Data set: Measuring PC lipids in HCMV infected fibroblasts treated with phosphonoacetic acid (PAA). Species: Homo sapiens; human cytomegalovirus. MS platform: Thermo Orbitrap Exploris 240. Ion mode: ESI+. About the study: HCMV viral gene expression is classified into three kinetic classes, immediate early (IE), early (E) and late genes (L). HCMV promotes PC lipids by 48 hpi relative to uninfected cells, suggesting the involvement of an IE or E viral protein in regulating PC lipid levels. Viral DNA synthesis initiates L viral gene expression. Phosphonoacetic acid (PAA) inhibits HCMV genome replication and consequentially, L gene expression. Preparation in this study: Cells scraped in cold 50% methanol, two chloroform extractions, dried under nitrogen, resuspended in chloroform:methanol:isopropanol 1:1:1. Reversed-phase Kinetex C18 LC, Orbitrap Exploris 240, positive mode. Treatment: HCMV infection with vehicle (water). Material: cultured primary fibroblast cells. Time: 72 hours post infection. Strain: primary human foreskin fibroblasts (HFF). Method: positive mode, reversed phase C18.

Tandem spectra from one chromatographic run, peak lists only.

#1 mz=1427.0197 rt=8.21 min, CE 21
MZ 532.3792 INT 18
MZ 576.9905 INT 21
MZ 764.5688 INT 96
MZ 765.5784 INT 100
MZ 941.1697 INT 20
MZ 1100.9581 INT 26

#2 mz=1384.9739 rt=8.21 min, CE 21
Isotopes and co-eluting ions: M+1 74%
MZ 156.0900 INT 5
MZ 191.1438 INT 5
MZ 329.9399 INT 5
MZ 551.3281 INT 13
MZ 555.0220 INT 6
MZ 607.3921 INT 21
MZ 663.4495 INT 32
MZ 664.4562 INT 6
MZ 722.5272 INT 100
MZ 723.5319 INT 12
MZ 774.5474 INT 7
MZ 1031.2162 INT 5
MZ 1085.1278 INT 5

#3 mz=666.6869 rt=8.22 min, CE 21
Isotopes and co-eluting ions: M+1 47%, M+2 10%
MZ 102.1277 INT 100
MZ 103.1310 INT 31
MZ 104.1345 INT 2
MZ 300.3098 INT 2
MZ 566.5712 INT 7
MZ 567.5726 INT 17

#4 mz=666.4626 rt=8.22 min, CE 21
MZ 102.1277 INT 100
MZ 281.2953 INT 3
MZ 299.3054 INT 2
MZ 310.3099 INT 2
MZ 327.3369 INT 3
MZ 497.2721 INT 2
MZ 554.3380 INT 5
MZ 565.5661 INT 16
MZ 610.3967 INT 4
MZ 666.4621 INT 9

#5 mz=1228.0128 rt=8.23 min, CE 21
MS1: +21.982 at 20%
MZ 281.2950 INT 11
MZ 282.2794 INT 11
MZ 299.3055 INT 13
MZ 309.3264 INT 13
MZ 310.3107 INT 15
MZ 327.3370 INT 13
MZ 565.5665 INT 100
MZ 566.5699 INT 4
MZ 1228.0134 INT 15

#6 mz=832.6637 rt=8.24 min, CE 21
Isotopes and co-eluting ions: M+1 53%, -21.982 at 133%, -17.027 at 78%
MZ 832.6629 INT 100

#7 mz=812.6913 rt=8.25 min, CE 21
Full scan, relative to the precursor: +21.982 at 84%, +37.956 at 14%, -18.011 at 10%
MZ 86.0964 INT 2
MZ 184.0732 INT 100
MZ 185.0769 INT 3
MZ 207.9981 INT 6
MZ 264.2685 INT 19
MZ 265.2720 INT 18
MZ 266.2755 INT 5
MZ 283.2833 INT 2
MZ 614.6147 INT 4
MZ 631.6209 INT 4
MZ 632.6245 INT 12
MZ 650.6339 INT 3
MZ 794.6776 INT 34
MZ 812.6841 INT 10

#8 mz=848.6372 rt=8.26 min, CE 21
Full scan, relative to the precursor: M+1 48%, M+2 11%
MZ 184.0732 INT 4
MZ 186.1851 INT 1
MZ 663.6180 INT 1
MZ 665.6037 INT 1
MZ 707.5949 INT 1
MZ 848.6371 INT 100

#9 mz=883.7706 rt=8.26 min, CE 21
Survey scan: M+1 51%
MZ 128.0275 INT 3
MZ 194.1387 INT 3
MZ 252.2687 INT 7
MZ 264.2686 INT 93
MZ 270.0549 INT 2
MZ 282.2794 INT 8
MZ 324.9349 INT 2
MZ 469.4386 INT 2
MZ 522.8634 INT 3
MZ 600.6123 INT 3
MZ 612.6071 INT 24
MZ 630.6174 INT 58
MZ 645.5400 INT 2
MZ 648.6292 INT 10
MZ 685.9781 INT 2
MZ 792.6710 INT 100
MZ 793.6772 INT 7
MZ 810.6818 INT 76
MZ 811.6852 INT 4
MZ 863.9654 INT 2
MZ 883.7698 INT 4

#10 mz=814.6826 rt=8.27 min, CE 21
MZ 184.0732 INT 100
MZ 185.0769 INT 4

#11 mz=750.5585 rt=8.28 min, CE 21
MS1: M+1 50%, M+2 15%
MZ 88.1120 INT 100
MZ 184.0732 INT 2
MZ 750.5585 INT 58

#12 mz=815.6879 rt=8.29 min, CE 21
MZ 184.0732 INT 100
MZ 185.0769 INT 17
MZ 186.0777 INT 4

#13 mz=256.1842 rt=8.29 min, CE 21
MZ 88.0758 INT 1
MZ 194.0094 INT 6
MZ 256.1841 INT 100

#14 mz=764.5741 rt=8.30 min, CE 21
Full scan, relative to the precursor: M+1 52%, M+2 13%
MZ 102.1277 INT 100
MZ 764.5741 INT 39

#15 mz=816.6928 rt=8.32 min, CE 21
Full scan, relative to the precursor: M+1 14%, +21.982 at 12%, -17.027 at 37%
MZ 184.0732 INT 100
MZ 185.0769 INT 30
MZ 186.0776 INT 16
MZ 631.5649 INT 5
MZ 816.6960 INT 42

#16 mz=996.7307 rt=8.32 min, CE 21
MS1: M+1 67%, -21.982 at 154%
MZ 996.7314 INT 100

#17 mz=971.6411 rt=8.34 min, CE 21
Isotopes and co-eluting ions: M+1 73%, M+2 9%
MZ 146.9820 INT 4
MZ 652.5995 INT 49
MZ 653.6039 INT 6
MZ 776.5923 INT 69
MZ 777.6008 INT 8
MZ 835.6658 INT 100
MZ 836.6746 INT 10
MZ 971.6414 INT 78

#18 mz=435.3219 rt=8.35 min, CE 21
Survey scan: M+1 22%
MZ 52.0631 INT 23
MZ 165.9929 INT 23
MZ 185.8766 INT 20
MZ 214.9954 INT 22
MZ 260.0329 INT 19
MZ 282.7652 INT 25
MZ 297.3172 INT 22
MZ 315.9924 INT 22
MZ 386.2972 INT 25
MZ 435.3261 INT 100

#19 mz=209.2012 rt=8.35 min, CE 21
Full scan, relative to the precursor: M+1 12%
MZ 149.0233 INT 5
MZ 167.0338 INT 1
MZ 209.2011 INT 100

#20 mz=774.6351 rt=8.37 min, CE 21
MZ 184.0733 INT 100
MZ 185.0768 INT 4
MZ 633.5811 INT 81
MZ 634.5828 INT 5
MZ 774.6308 INT 68

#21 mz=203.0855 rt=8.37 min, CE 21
MZ 99.9777 INT 1
MZ 102.0161 INT 1
MZ 117.8598 INT 1
MZ 132.8709 INT 1
MZ 185.1727 INT 1
MZ 188.9303 INT 1
MZ 203.0815 INT 100

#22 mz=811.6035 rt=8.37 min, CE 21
MZ 86.0964 INT 6
MZ 146.9818 INT 12
MZ 184.0733 INT 100
MZ 185.0769 INT 2
MZ 207.9982 INT 5
MZ 262.2529 INT 15
MZ 263.2567 INT 7
MZ 264.2687 INT 2
MZ 605.5480 INT 3
MZ 606.5517 INT 5
MZ 613.6111 INT 3
MZ 627.5309 INT 2
MZ 627.5881 INT 3
MZ 628.5347 INT 14
MZ 628.5922 INT 5
MZ 630.6184 INT 3
MZ 631.6218 INT 9
MZ 649.6302 INT 3
MZ 752.5155 INT 13
MZ 752.5914 INT 5
MZ 792.6719 INT 2
MZ 793.6739 INT 25
MZ 811.6007 INT 59

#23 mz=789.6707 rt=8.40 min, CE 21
MZ 184.0732 INT 100
MZ 185.0769 INT 14
MZ 605.5498 INT 5

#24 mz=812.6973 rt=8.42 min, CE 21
MZ 184.0731 INT 100
MZ 207.9981 INT 2
MZ 632.6339 INT 8
MZ 650.6439 INT 5
MZ 812.6903 INT 2

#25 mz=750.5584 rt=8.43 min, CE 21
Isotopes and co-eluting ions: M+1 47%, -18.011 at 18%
MZ 88.1120 INT 100
MZ 184.0734 INT 8
MZ 185.0771 INT 2
MZ 750.5577 INT 58

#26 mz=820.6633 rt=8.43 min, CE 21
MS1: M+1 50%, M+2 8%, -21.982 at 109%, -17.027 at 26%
MZ 146.9819 INT 1
MZ 184.0733 INT 3
MZ 635.5934 INT 1
MZ 761.5439 INT 2
MZ 820.6646 INT 100

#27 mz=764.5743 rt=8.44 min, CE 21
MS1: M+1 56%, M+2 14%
MZ 102.1276 INT 100
MZ 764.5732 INT 38

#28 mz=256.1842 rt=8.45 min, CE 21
MZ 88.0758 INT 1
MZ 194.0094 INT 6
MZ 256.1841 INT 100

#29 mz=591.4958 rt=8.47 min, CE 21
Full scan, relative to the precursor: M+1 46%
MZ 102.1278 INT 1
MZ 591.4954 INT 100

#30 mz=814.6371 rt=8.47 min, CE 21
MZ 184.0732 INT 100
MZ 185.0770 INT 11
